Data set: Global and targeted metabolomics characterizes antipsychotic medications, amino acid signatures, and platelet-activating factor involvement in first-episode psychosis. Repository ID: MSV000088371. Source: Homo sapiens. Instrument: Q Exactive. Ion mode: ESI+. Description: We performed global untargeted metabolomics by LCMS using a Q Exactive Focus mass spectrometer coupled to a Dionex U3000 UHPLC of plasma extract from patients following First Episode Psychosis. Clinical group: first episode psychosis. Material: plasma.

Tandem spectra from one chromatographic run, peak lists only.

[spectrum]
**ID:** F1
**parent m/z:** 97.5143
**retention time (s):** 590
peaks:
    90.9477/4
    72.9371/16
    56.9651/100
    55.9346/18

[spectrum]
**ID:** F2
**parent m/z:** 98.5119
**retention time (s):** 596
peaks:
    72.9371/18
    57.9349/6
    56.9650/100
    55.9347/17

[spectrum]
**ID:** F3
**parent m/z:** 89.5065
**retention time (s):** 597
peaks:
    85.8682/5
    78.0036/4
    75.0122/5
    72.9372/72
    62.0644/4
    57.9351/9
    56.9651/97
    55.9347/100

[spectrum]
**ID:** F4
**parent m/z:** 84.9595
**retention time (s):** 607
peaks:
    84.9596/25
    71.9519/11
    56.9651/100
    53.9977/7

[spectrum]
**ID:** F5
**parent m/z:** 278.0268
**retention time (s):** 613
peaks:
    273.0217/7
    255.0112/12
    251.0086/4
    250.0056/55
    236.0715/14
    232.9979/3
    231.9950/56
    219.0568/4
    213.9838/5
    149.0232/3
    74.9753/4
    73.9914/5
    56.9651/100
    51.0233/4

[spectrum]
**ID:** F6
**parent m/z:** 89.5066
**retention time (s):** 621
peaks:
    72.9371/54
    58.9260/4
    57.9350/9
    56.9650/100
    55.9347/85

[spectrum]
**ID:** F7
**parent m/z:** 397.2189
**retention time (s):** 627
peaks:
    397.2198/100
    303.2472/5
    269.2106/5
    249.2703/4
    184.0728/20
    119.9706/4
    117.0153/3
    98.9844/7
    56.9649/5
    56.0497/3

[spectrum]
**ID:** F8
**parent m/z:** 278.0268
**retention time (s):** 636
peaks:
    273.0210/4
    255.0106/9
    250.0057/52
    237.0732/3
    236.0718/5
    231.9951/46
    213.9850/4
    187.0262/3
    149.0235/3
    91.9249/4
    91.9200/3
    74.9757/4
    73.9913/6
    56.9651/100

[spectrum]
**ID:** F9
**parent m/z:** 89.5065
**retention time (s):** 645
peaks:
    82.0122/5
    72.9371/52
    68.0135/5
    57.9350/7
    56.9651/97
    55.9347/100

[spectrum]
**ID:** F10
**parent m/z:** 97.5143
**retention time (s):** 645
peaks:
    90.9479/3
    72.9372/12
    56.9651/100
    55.9346/15

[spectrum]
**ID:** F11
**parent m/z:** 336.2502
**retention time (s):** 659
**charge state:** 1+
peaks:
    336.2509/100
    184.0733/15
    176.9235/7
    91.9227/8

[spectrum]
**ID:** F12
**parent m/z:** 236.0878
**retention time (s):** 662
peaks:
    231.9945/22
    196.1698/5
    135.0801/4
    132.1026/4
    120.8759/3
    107.0856/8
    73.9914/18
    57.0701/3
    56.9651/100
    55.9344/4
    55.0547/4
    51.0269/3

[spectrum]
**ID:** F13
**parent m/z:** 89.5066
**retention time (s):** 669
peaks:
    72.9371/68
    57.9351/23
    56.9650/75
    55.9347/100
    53.9395/4

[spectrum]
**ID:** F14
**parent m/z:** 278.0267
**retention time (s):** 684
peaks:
    273.0207/4
    255.0112/10
    250.0053/54
    236.0722/12
    232.9958/4
    231.9953/53
    132.1706/3
    109.9302/3
    95.8895/2
    81.9793/3
    73.9913/5
    57.0700/3
    56.9651/100
    51.0233/3

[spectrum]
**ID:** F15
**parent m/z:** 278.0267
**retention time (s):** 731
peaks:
    273.0208/6
    255.0114/12
    251.0085/6
    250.0056/52
    236.0720/17
    231.9953/58
    226.1594/3
    166.0158/3
    73.9915/4
    57.0702/4
    56.9651/100
    54.9224/2

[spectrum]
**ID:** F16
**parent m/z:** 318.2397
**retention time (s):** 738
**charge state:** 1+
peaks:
    318.2395/100
    274.2965/6
    250.0059/30
    231.9941/25
    130.0154/6
    73.9532/6
    60.9804/5
    56.9650/75

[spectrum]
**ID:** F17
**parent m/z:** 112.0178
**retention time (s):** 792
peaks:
    74.1091/7
    61.9282/7
    59.9304/70
    57.9350/100
    55.0545/7

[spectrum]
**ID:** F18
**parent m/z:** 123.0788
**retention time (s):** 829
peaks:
    91.9239/4
    88.0231/13
    79.0179/16
    67.0654/2
    56.9651/100

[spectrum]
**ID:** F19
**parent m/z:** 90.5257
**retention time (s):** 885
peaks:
    72.9372/17
    65.0387/24
    59.9305/30
    57.9351/100
    56.9651/29
    55.9347/49
    53.0025/6
    51.0233/3
    50.0156/8
